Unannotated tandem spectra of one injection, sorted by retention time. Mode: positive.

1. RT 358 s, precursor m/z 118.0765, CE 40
59.0732 : 100 | 58.0655 : 82 | 51.0434 : 4

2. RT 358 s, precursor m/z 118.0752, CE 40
59.0732 : 100 | 58.0654 : 77 | 85.8961 : 5

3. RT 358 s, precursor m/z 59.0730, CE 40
59.0607 : 100 | 58.0655 : 48 | 59.0495 : 24

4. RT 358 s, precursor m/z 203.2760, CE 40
85.0286 : 100 | 145.0499 : 16 | 60.0811 : 12 |
144.1023 : 5

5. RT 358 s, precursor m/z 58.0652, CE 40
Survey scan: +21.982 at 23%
58.0655 : 100 | 56.0499 : 4

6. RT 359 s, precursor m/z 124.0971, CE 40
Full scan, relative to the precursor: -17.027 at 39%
83.0606 : 100

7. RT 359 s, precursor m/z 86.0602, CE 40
86.0603 : 100 | 69.0702 : 8

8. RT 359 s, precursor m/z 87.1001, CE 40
87.1000 : 100 | 70.0656 : 47 | 56.0163 : 26 |
71.9848 : 24

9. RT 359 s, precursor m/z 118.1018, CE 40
59.0733 : 100 | 58.0655 : 82

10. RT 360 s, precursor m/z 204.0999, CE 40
85.0287 : 100 | 145.0500 : 11 | 60.0811 : 10 |
144.1023 : 4

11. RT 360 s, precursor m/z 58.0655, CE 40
58.0655 : 100 | 56.0500 : 5 | 50.2020 : 5 |
51.7382 : 4 | 50.0971 : 4

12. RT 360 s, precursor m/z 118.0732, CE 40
59.0733 : 100 | 58.0655 : 80 | 72.0896 : 4

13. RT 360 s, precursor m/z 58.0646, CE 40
58.0655 : 100 | 56.0498 : 3 | 51.3183 : 2 |
50.7115 : 1

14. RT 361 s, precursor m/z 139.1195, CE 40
139.1233 : 100 | 92.1107 : 18 | 98.0965 : 7 |
111.0919 : 7 | 70.0651 : 3

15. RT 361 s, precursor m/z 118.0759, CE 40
59.0733 : 100 | 58.0655 : 96

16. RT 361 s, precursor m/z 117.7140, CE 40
59.0733 : 100 | 58.0655 : 76 | 97.0905 : 4

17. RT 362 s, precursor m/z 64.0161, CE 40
58.1750 : 100

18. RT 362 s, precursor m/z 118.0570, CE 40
59.0733 : 100 | 58.0655 : 85 | 109.9122 : 3

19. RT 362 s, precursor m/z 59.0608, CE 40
59.0607 : 100 | 50.4254 : 2

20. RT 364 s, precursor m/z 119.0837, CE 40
60.0766 : 100 | 59.0688 : 76 | 59.0732 : 76 |
58.0655 : 52

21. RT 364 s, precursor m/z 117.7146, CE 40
59.0733 : 100 | 58.0655 : 70 | 62.9773 : 4

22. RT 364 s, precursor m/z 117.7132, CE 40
59.0733 : 100 | 58.0655 : 80 | 52.9938 : 5

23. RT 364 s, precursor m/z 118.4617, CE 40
59.0733 : 100 | 58.0655 : 91

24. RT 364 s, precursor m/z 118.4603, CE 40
59.0733 : 100 | 58.0655 : 100 | 86.1148 : 5 |
69.0158 : 4

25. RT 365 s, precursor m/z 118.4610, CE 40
59.0733 : 100 | 58.0655 : 96 | 59.9562 : 5

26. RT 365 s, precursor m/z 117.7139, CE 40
59.0733 : 100 | 58.0655 : 82 | 55.8951 : 5 |
52.9682 : 5 | 79.9454 : 4

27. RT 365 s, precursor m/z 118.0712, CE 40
59.0733 : 100 | 58.0655 : 80

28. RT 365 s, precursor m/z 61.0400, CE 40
61.0400 : 100

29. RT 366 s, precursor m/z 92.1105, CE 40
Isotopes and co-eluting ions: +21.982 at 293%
92.1107 : 100 | 75.5768 : 16 | 51.3987 : 14 |
59.3856 : 14 | 79.8128 : 14 | 57.0206 : 14 |
77.7790 : 13 | 89.6822 : 13

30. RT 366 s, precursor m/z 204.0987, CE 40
85.0287 : 100 | 145.0500 : 12 | 60.0812 : 10 |
144.1030 : 3

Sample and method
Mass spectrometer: Thermo Q Exactive HF-X Orbitrap
Study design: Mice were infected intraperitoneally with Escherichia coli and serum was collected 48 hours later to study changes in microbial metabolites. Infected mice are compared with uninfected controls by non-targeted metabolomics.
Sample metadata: method: positive ion data-dependent MS/MS; run type: pooled QC; material: Blood (serum); chromatography: HILIC; SeQuant ZIC- pHILIC (150 x 2.1mm,5um)
Dataset: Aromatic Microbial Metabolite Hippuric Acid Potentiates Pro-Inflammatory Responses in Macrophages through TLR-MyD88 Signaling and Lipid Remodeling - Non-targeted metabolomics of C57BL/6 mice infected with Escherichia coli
